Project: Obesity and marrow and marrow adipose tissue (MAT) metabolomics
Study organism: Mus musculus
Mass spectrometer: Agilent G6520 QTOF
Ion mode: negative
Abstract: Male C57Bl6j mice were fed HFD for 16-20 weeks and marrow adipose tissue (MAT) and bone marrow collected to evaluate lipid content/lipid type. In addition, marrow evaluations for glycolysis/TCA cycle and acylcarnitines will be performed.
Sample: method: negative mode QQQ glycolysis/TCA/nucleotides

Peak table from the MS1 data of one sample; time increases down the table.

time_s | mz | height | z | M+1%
925 | 352.860 | 9.0e2 | - | -
926 | 311.910 | 1.3e3 | - | -
926 | 367.887 | 7.7e2 | - | -
927 | 514.285 | 9.7e2 | - | -
927 | 177.040 | 8.6e2 | - | -
927 | 545.294 | 8.3e2 | - | -
928 | 330.923 | 1.4e3 | - | -
928 | 637.345 | 1.1e3 | - | -
928 | 543.293 | 1.1e3 | - | -
928 | 313.913 | 9.4e2 | - | -
928 | 474.251 | 9.1e2 | - | -
929 | 338.902 | 8.1e2 | - | -
930 | 529.294 | 2.0e3 | - | -
930 | 313.909 | 1.0e3 | - | -
930 | 416.271 | 9.8e2 | - | -
931 | 256.238 | 1.5e3 | - | -
932 | 331.104 | 1.4e3 | - | -
932 | 390.133 | 8.6e2 | - | -
932 | 527.277 | 8.2e2 | - | -
933 | 419.218 | 1.1e3 | - | -
933 | 332.918 | 9.2e2 | - | -
933 | 617.346 | 8.0e2 | - | -
934 | 635.359 | 1.7e3 | - | -
934 | 347.089 | 1.5e3 | 1 | 29
934 | 230.988 | 8.8e2 | - | -
935 | 699.358 | 9.5e2 | - | -
936 | 253.017 | 1.1e3 | - | -
936 | 446.246 | 9.5e2 | - | -
936 | 665.334 | 8.5e2 | - | -
936 | 418.233 | 8.3e2 | - | -
936 | 346.094 | 7.9e2 | - | -
937 | 517.288 | 1.4e3 | 1 | 47
937 | 270.906 | 1.4e3 | - | -
937 | 473.271 | 1.2e3 | - | -
937 | 299.821 | 9.6e2 | - | -
937 | 421.225 | 9.1e2 | - | -
937 | 477.265 | 8.2e2 | - | -
937 | 119.015 | 8.1e2 | - | -
937 | 579.331 | 8.0e2 | - | -
938 | 326.024 | 1.3e3 | - | -
